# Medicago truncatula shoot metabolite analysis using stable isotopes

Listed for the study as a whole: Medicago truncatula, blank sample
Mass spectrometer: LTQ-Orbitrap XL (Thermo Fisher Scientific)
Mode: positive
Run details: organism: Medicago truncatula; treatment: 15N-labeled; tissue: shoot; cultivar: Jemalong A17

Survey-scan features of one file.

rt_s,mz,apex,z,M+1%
2955,534.286,5.1e5,1,36
2955,511.210,1.7e5,1,36
2955,614.485,1.4e5,-,-
2965,617.511,2.2e5,1,42
2965,963.603,1.7e5,1,61
2971,820.522,4.3e5,1,49
2971,803.495,1.3e5,1,40
2973,958.648,2.7e5,1,62
2978,646.287,2.1e5,1,38
2978,651.242,1.5e5,1,35
2989,599.411,1.9e5,1,42
2989,815.509,1.4e5,1,48
2991,124.087,2.4e5,-,-
2991,759.542,1.9e5,-,-
2991,778.556,1.8e5,1,26
2993,537.536,2.3e5,1,40
2995,702.215,3.1e5,1,45
2995,597.489,1.2e5,-,-
2999,777.553,3.9e5,-,-
3012,986.607,2.3e5,1,57
3012,991.562,1.4e5,1,52
3012,465.434,1.3e5,1,33
3022,829.509,1.8e5,1,48
3022,824.554,1.2e5,1,46
3024,565.568,1.3e5,-,-
3026,943.538,3.0e5,1,71
3028,715.512,1.2e5,1,22
3030,728.524,1.2e5,1,42
3033,975.567,1.5e5,1,54
3033,970.612,1.3e5,1,54
3033,690.508,1.2e5,-,-
3039,766.561,1.4e5,-,-
3045,611.280,8.3e5,1,41
3045,610.284,3.1e5,-,-
3045,714.508,3.0e5,-,-
3045,731.436,1.7e5,1,43
3045,672.527,1.3e5,1,34
3045,726.480,1.3e5,1,44
3048,685.437,3.7e5,1,44
3054,743.436,6.6e5,1,46
3054,336.327,3.5e5,1,21
3054,709.516,3.3e5,1,27
3056,738.480,4.5e5,1,44
3056,721.454,1.7e5,1,43
3058,663.455,6.6e5,-,-
3058,681.485,4.5e5,-,-
3067,664.458,3.1e5,-,-
3067,840.549,1.2e5,1,47
3067,806.543,1.2e5,1,43
3078,1149.327,3.8e5,-,-
3078,427.246,2.2e5,1,32
3078,405.264,1.4e5,1,23
3078,422.291,1.3e5,1,26
3078,450.322,1.3e5,1,26
3080,708.513,6.7e5,-,-
3080,763.519,3.1e5,1,48
3083,263.237,2.6e5,1,18
3083,973.552,1.6e5,-,-
3087,375.269,4.0e5,1,31
3087,968.596,1.4e5,1,62
3089,783.503,2.9e5,1,52
3091,1146.329,6.8e5,1,100
3091,732.563,6.8e5,-,-
3091,778.548,5.5e5,1,44
3091,755.542,2.2e5,1,45
3091,599.468,1.9e5,1,40
3101,1148.327,6.0e5,-,-
3101,1150.326,2.0e5,-,-
3105,393.280,3.5e5,1,28
3110,336.327,1.7e5,1,28
3112,865.363,1.3e5,1,43
3112,789.515,1.2e5,1,54
3114,716.569,1.9e5,-,-
3114,930.617,1.4e5,1,59
3116,717.565,4.1e5,1,46
3119,280.264,2.0e5,-,-
3119,880.377,1.2e5,1,45
3121,885.332,2.1e5,1,54
3128,679.550,2.8e5,1,36
3128,674.595,2.6e5,-,-
3128,639.558,2.3e5,1,41
3131,730.569,1.4e5,1,38
3140,427.246,1.8e5,-,-
3143,820.595,1.2e5,1,45
3147,689.534,2.7e5,1,40
3150,827.493,7.2e5,1,48
3150,822.538,4.9e5,1,47
3150,956.632,1.6e5,1,56
3150,401.285,1.2e5,1,22
3150,961.588,1.2e5,1,63
3154,554.177,5.2e5,1,30
3154,371.102,2.4e5,1,25
3159,684.204,1.3e5,1,45
3162,924.272,1.3e5,-,-
3168,755.542,4.6e5,1,47
3168,754.545,2.1e5,-,-
3177,1466.117,1.4e5,1,71
3186,827.493,3.1e5,1,48
3191,615.499,2.4e5,1,51
3193,599.411,7.8e5,1,41
